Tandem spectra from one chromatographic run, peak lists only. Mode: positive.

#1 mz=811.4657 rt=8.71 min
dominant: m/z 809.4500	811.4661
intermediate: m/z 184.0448	555.2198	556.2183	581.2374	583.2493	589.4793
minor: m/z 122.0585	132.1018	185.0475	198.9478	270.9655	329.0150	557.2175	582.2412	584.2518	585.2519	585.4485	587.4644	588.4636	590.4820	808.4384

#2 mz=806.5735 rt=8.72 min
dominant: m/z 184.0449
intermediate: m/z 146.9481	185.0483	198.9474	555.2175	581.2357	583.2469	620.4717	744.4691	803.5454
minor: m/z 86.0516	619.4690	621.4728	745.4688	804.5562	806.5725

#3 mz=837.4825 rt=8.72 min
dominant: m/z 837.4819
intermediate: m/z 581.2338	583.2502	783.4343	835.4680
minor: m/z 123.0060	146.9530	173.0500	198.9489	270.9682	286.9737	288.9763	301.2005	329.0135	555.2154	579.2265	580.2245	582.2397	584.2499	585.2510	593.4533	657.4936	717.4470	750.5035	776.5278	777.5461	784.4423	834.4536

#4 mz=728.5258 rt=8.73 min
dominant: m/z 184.0443	685.4390	686.4429
intermediate: m/z 198.9465	565.1285	687.4401
minor: m/z 118.0841	123.0039	181.0574	194.9861	195.0728	267.1016	325.1497	566.1205	688.4504	726.3748	726.4510

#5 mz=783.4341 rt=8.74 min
dominant: m/z 555.2184	783.4348
intermediate: m/z 556.2211
minor: m/z 118.0838	122.0566	146.9506	184.0459	198.9479	270.9679	273.1606	329.0088	557.2189	561.4410	565.1254	781.4467

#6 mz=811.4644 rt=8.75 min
dominant: m/z 809.4507	811.4642
intermediate: m/z 198.9485	555.2216	556.2201	581.2333	583.2477
minor: m/z 216.9606	270.9678	273.1625	329.0158	483.1879	535.2407	557.2160	565.1282	582.2377	584.2534	585.2504	589.4807	733.3270	733.4105	750.5132	808.4373

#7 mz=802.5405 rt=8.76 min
dominant: m/z 146.9488	268.9784	617.4525	619.4691	620.4757	743.4664	744.4673	802.5393
intermediate: m/z 121.0620	164.9602	184.0460	186.9679	198.9474	254.9623	311.2429	439.2104	597.4843	598.4861	618.4539	621.4800	737.4475	741.4469	799.4324	800.5258
minor: m/z 104.9498	336.9697	733.4076	745.4707

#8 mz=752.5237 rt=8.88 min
dominant: m/z 146.9484	184.0454	547.4706	569.4525	570.4559	693.4485	752.5245
intermediate: m/z 86.0520	164.9623	439.2174	548.4720	567.4399	571.4609	691.4354	694.4533
minor: m/z 121.0636	135.0816	147.9518	198.9483	237.2004	285.2247	476.3090	498.2889	549.4787	568.4419	695.4548	750.5072

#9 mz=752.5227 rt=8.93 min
dominant: m/z 146.9479	184.0452	547.4706	569.4512	570.4566	693.4489	694.4542	752.5232
intermediate: m/z 86.0517	164.9617	439.2172	548.4739
minor: m/z 135.0818	147.9526	185.0488	237.1989	285.2256	440.2190	476.3070	546.4589	549.4772	567.4399	568.4324	571.4564	691.4365	695.4509	750.5154

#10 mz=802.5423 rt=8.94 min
dominant: m/z 184.0450
intermediate: m/z 146.9484	185.0485	619.4694	743.4633	802.5408
minor: m/z 86.0520	124.9639	545.4575	547.4759	597.4815	617.4519	620.4708	737.4388	744.4686

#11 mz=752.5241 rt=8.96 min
dominant: m/z 146.9483	184.0451	547.4675	569.4513	570.4520	693.4478	694.4540	752.5228
intermediate: m/z 86.0517	164.9602	185.0496	237.1980	439.2123	548.4714	549.4797	571.4601	691.4393	695.4560
minor: m/z 97.0592	121.0634	135.0800	147.9522	187.9809	219.1856	476.3088	495.4391	567.4395	568.4415

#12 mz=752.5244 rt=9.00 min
dominant: m/z 146.9483	184.0451	569.4508	752.5223
intermediate: m/z 124.9637	547.4727	548.4749	570.4570	571.4570	693.4471
minor: m/z 86.0511	95.0425	164.9624	185.0466	237.2024	285.2237	311.2393	439.2111	476.3114	521.4470	567.4335	568.4316	694.4547	695.4531	750.5241

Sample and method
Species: Pseudo-nitzschia multistriata
MS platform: impact HD
Material: cells (endometabolome)
Data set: Pseudo-nitzschia multistriata
